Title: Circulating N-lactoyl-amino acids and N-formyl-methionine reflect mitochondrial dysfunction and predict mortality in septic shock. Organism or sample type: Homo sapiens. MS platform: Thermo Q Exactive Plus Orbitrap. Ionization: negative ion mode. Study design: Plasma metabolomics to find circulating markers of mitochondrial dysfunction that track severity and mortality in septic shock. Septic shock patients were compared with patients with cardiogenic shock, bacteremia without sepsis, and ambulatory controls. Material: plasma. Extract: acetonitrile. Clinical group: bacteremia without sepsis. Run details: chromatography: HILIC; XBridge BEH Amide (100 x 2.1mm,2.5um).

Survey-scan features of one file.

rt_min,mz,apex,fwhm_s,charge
5.20,152.056,1.1e5,11,-
5.22,553.189,5.1e5,12,-
5.22,146.082,3.2e5,8,-
5.22,288.140,3.2e5,5,-
5.22,215.068,3.2e5,8,-
5.22,135.083,3.0e5,9,-
5.22,162.041,2.9e5,7,-
5.22,117.032,2.6e5,13,-
5.22,159.066,2.3e5,14,-
5.22,179.138,2.3e5,13,-
5.22,546.173,2.0e5,8,-
5.22,89.053,1.6e5,13,-
5.22,552.192,1.5e5,13,-
5.22,159.030,1.2e5,19,-
5.22,143.071,9.7e4,32,-
5.24,189.003,5.4e5,9,-
5.24,348.140,4.8e5,6,-
5.24,125.018,3.1e5,6,-
5.24,134.979,2.3e5,8,-
5.24,275.054,1.9e5,5,-
5.24,230.013,1.5e5,21,-
5.24,116.973,1.4e5,6,-
5.24,113.036,1.1e5,9,-
5.24,156.012,9.5e4,34,-
5.24,127.040,9.3e4,7,-
5.26,365.073,7.3e5,4,-
5.26,287.089,6.7e5,5,-
5.26,458.188,6.3e5,5,-
5.26,411.127,4.3e5,5,-
5.26,160.089,4.2e5,4,-
5.26,112.999,4.2e5,7,-
5.26,372.043,3.6e5,4,-
5.26,345.069,3.4e5,4,-
5.26,195.089,3.4e5,6,-
5.26,234.135,2.9e5,4,-
5.26,246.100,2.9e5,18,-
5.26,230.103,2.9e5,6,-
5.26,87.020,2.4e5,7,-
5.26,379.014,2.3e5,4,-
5.26,168.981,2.1e5,4,-
5.26,97.005,1.7e5,5,-
5.26,195.051,1.6e5,6,-
5.26,100.004,1.5e5,9,-
5.26,157.123,1.4e5,17,-
5.26,256.094,1.3e5,5,-
5.28,85.005,7.5e5,35,-
5.28,245.043,5.3e5,5,-
5.28,200.986,4.6e5,8,-
5.28,145.014,4.0e5,8,-
5.28,122.000,3.1e5,6,-
5.28,96.960,2.7e5,5,-
5.28,241.012,1.7e5,5,-
5.28,225.088,1.6e5,14,-
5.28,187.098,1.6e5,8,-
5.28,548.045,1.5e5,5,-
5.28,715.070,1.4e5,5,-
5.28,199.007,1.4e5,7,-
5.28,244.083,1.1e5,6,-
5.28,96.970,8.5e4,10,-
5.30,209.067,6.5e5,8,1
5.30,334.042,4.9e5,6,-
5.30,525.060,2.5e5,5,-
5.30,134.895,2.1e5,7,-
5.30,282.941,1.3e5,5,-
5.30,92.026,9.1e4,11,-
5.30,157.087,6.6e4,11,-
5.32,211.028,3.2e5,9,-
5.32,305.081,1.3e5,5,-
5.32,122.025,9.8e4,9,-
5.32,204.034,7.4e4,5,-
5.32,136.892,6.4e4,6,-
5.32,188.057,5.3e4,6,-
5.33,144.030,6.2e5,6,-
5.33,333.069,6.0e5,6,-
5.33,353.090,5.5e5,5,-
5.33,239.004,4.8e5,5,-
5.33,279.053,4.8e5,5,-
5.33,419.067,3.6e5,5,-
5.33,328.104,3.0e5,5,-
5.33,359.048,2.0e5,5,-
5.33,194.906,1.8e5,5,-
5.33,293.115,1.7e5,6,-
5.33,503.143,1.5e5,5,-
5.33,331.054,1.4e5,7,-
5.33,238.008,1.4e5,6,-
5.33,359.110,1.4e5,5,-
5.33,224.980,1.3e5,7,-
5.33,283.030,9.5e4,5,-
5.33,250.983,9.2e4,5,-
5.33,377.095,8.8e4,5,-
5.33,223.083,6.6e4,11,-
5.33,110.036,4.8e4,11,-
5.33,131.071,4.3e4,10,-
5.33,82.030,3.6e4,6,-
5.33,123.902,3.5e4,6,-
5.33,178.044,3.2e4,7,-
5.35,102.056,6.3e5,12,-
5.35,191.020,5.4e5,9,-
5.35,293.069,4.3e5,5,-
5.35,147.030,4.2e5,14,-
5.35,230.067,3.4e5,5,-
5.35,219.052,2.5e5,6,-
5.35,415.184,2.3e5,10,-
5.35,142.992,1.2e5,6,-
5.35,106.041,5.3e4,11,-
5.35,253.093,4.9e4,7,-
5.35,115.004,3.4e4,10,-
5.37,160.062,6.7e5,5,-
5.37,157.062,3.8e5,6,-
5.37,159.077,2.3e5,5,-
5.37,337.125,1.3e5,5,-
5.37,264.998,9.0e4,5,-
5.37,283.264,8.8e4,12,-
5.37,239.025,7.1e4,5,-
5.37,256.237,5.6e4,28,-
5.37,156.001,4.0e4,6,-
5.39,329.109,7.0e5,4,-
5.39,366.109,6.8e5,5,-
5.39,155.046,6.1e5,5,-
5.39,372.130,3.1e5,5,-
5.39,379.146,2.4e5,4,-
5.39,253.057,2.2e5,4,-
5.39,146.082,1.8e5,5,-
5.39,359.120,8.1e4,5,-
5.39,137.024,5.3e4,12,-
5.42,590.995,3.1e5,7,1
5.42,264.073,2.8e5,7,-
5.42,350.870,2.2e5,6,-
5.42,84.009,2.1e5,6,-
5.42,94.981,2.1e5,11,-
5.42,334.839,1.3e5,11,-
5.42,141.067,8.9e4,5,-
5.42,307.084,8.5e4,6,-
5.42,688.972,6.5e4,5,-
5.42,172.958,5.9e4,6,-
5.42,492.837,5.2e4,6,-
5.44,136.052,3.2e5,8,-
5.44,181.072,2.2e5,6,-
5.44,259.130,1.2e5,5,-
5.44,546.824,6.2e4,7,-
5.44,132.020,5.9e4,11,-
5.44,134.047,5.3e4,13,-
5.44,178.072,5.0e4,8,-
5.44,254.891,4.5e4,5,-
5.44,351.111,4.1e4,6,-
5.45,187.001,5.4e5,13,-
5.45,238.093,4.1e5,7,-
5.45,289.033,3.3e5,5,-
5.45,343.074,2.6e5,6,-
5.45,435.031,1.8e5,5,-
5.45,217.012,1.7e5,6,-
5.45,200.033,1.4e5,11,-
5.45,233.007,1.2e5,13,-
5.45,214.049,9.3e4,13,-
5.45,100.041,8.3e4,16,-
5.45,75.000,4.2e4,5,-
5.47,490.857,5.5e5,15,1
5.47,336.971,4.8e5,10,-
5.47,157.013,3.7e5,8,-
5.47,277.033,3.4e5,6,-
5.47,238.994,3.3e5,13,-
5.47,156.972,2.9e5,5,-
5.47,168.991,2.0e5,6,-
5.47,108.013,1.9e5,6,-
5.47,205.990,1.5e5,5,-
5.47,139.000,9.3e4,18,-
5.47,644.801,7.5e4,16,-
5.47,296.919,6.7e4,12,-
5.47,97.965,6.6e4,19,-
5.47,283.053,5.6e4,7,-
5.47,123.056,4.7e4,10,-
5.49,686.811,8.0e5,12,1
5.49,588.834,7.1e5,13,-
5.49,335.930,6.7e5,10,-
5.49,550.878,4.0e5,12,1
5.49,784.788,4.0e5,12,1
5.49,744.853,3.9e5,8,-
5.49,434.948,3.5e5,9,-
5.49,604.866,3.5e5,12,-
5.49,338.929,3.4e5,12,-
5.49,132.946,3.3e5,16,-
5.49,356.940,3.2e5,10,-
5.49,433.907,3.2e5,10,-
5.49,454.919,3.2e5,10,-
5.49,590.832,3.1e5,13,-
5.49,143.970,3.0e5,13,-
5.49,648.853,2.9e5,12,-
5.49,311.938,2.8e5,13,-
5.49,228.028,2.4e5,7,-
5.49,746.852,2.3e5,8,-
5.49,160.993,2.1e5,13,-
5.49,237.953,2.1e5,12,-
5.49,552.896,2.0e5,8,-
5.49,436.906,1.9e5,10,-
5.49,337.928,1.8e5,7,-
5.49,882.765,1.7e5,9,-
5.49,214.956,1.6e5,16,-
5.49,842.830,1.4e5,8,-
5.49,532.925,1.4e5,7,-
5.49,134.944,1.3e5,15,-
